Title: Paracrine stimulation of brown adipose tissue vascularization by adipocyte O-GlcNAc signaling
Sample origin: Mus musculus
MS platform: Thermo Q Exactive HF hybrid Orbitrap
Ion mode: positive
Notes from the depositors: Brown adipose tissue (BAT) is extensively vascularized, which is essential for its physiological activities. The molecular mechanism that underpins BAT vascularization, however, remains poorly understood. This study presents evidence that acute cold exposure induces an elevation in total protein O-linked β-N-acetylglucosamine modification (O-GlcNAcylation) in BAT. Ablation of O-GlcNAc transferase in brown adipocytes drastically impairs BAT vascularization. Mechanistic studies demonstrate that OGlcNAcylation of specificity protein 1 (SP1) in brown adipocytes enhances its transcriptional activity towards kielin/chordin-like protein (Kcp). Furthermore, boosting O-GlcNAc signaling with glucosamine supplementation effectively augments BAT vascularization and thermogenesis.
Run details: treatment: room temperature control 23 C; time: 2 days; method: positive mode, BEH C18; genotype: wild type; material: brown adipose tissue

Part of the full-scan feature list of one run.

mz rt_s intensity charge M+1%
144.0810 197 8.3e5 - -
206.0947 197 8.0e5 - -
160.0759 197 6.3e5 - -
133.9662 197 4.4e5 - -
227.0792 197 3.4e5 - -
116.9721 200 1.3e6 - -
218.1389 200 5.4e5 - -
149.9612 201 2.9e6 - -
113.9639 201 1.9e6 - -
143.9592 201 1.7e6 - -
116.9721 202 1.3e6 - -
98.9843 202 1.2e6 - -
125.9864 202 3.8e5 - -
161.9698 203 1.0e6 - -
181.9874 203 2.3e6 - -
141.9589 205 4.6e6 - -
218.1389 205 5.7e5 1 10
159.9694 206 1.6e6 - -
98.9843 207 1.1e6 - -
298.0968 207 8.3e5 1 10
197.1288 208 5.3e5 1 12
105.9349 208 6.0e5 - -
118.0864 209 3.1e6 - -
192.0657 209 3.3e5 - -
181.9874 210 2.5e6 1 4
125.9864 210 3.5e5 - -
238.1075 210 3.4e5 - -
229.1548 210 5.2e5 1 12
143.9592 212 1.8e6 - -
161.9698 212 1.0e6 - -
89.9400 212 4.7e5 - -
113.9639 213 1.8e6 - -
73.0649 213 1.4e6 - -
91.0391 214 9.4e5 - -
118.0864 216 3.0e6 - -
84.9598 216 2.5e6 1 1
128.9509 216 1.0e6 - -
125.9864 216 3.7e5 - -
113.9639 216 1.7e6 - -
116.9721 217 1.3e6 1 3
292.6064 217 6.4e5 2 20
322.1922 217 7.2e5 2 29
206.0563 217 3.4e5 - -
136.0735 218 7.4e5 - -
73.0649 219 2.1e6 - -
143.9592 219 1.8e6 - -
231.1704 219 3.3e5 1 10
130.1592 219 2.6e6 1 13
116.9861 219 1.2e6 - -
141.9588 220 4.6e6 - -
231.1204 220 6.2e5 1 8
209.1386 220 3.4e5 - -
166.0500 220 3.1e5 - -
115.0755 221 3.5e6 1 9
118.0864 221 3.1e6 - -
84.9598 221 2.4e6 - -
113.9639 221 1.7e6 - -
116.9721 221 1.4e6 - -
73.0649 222 2.3e6 - -
137.0575 222 1.1e6 1 6
115.0755 223 3.8e6 1 8
181.9874 224 2.4e6 - -
73.0649 224 2.3e6 - -
143.9592 224 1.8e6 - -
125.9864 224 3.6e5 - -
357.7107 225 3.1e5 2 30
118.0864 226 3.1e6 - -
149.9612 226 2.9e6 - -
84.9598 226 2.5e6 - -
113.9638 226 1.7e6 - -
161.9698 226 1.0e6 - -
91.0391 226 1.0e6 - -
428.2504 227 3.4e5 1 21
181.9874 227 2.4e6 - -
159.9694 227 1.4e6 - -
125.9864 228 3.6e5 - -
118.0864 228 3.1e6 - -
84.9598 228 2.6e6 - -
143.9592 228 1.9e6 - -
329.5220 228 3.1e5 3 54
181.9874 229 2.5e6 - -
118.9675 229 5.8e5 - -
422.2324 230 4.3e5 2 38
261.1445 230 6.0e5 1 10
320.1240 230 5.8e5 1 18
73.0649 231 2.6e6 - -
116.9721 231 1.4e6 - -
172.0065 234 3.6e6 1 7
119.9506 234 4.9e5 - -
141.9588 234 4.8e6 - -
252.1231 234 8.4e5 1 12
193.9884 234 7.5e5 - -
90.9478 234 6.2e5 - -
117.9799 234 3.7e5 - -
261.1532 234 3.3e5 - -
292.1957 237 7.7e5 1 15
288.1705 239 5.9e5 1 16
118.9428 240 6.5e5 - -
73.0649 241 2.8e6 - -
143.9592 241 1.9e6 - -
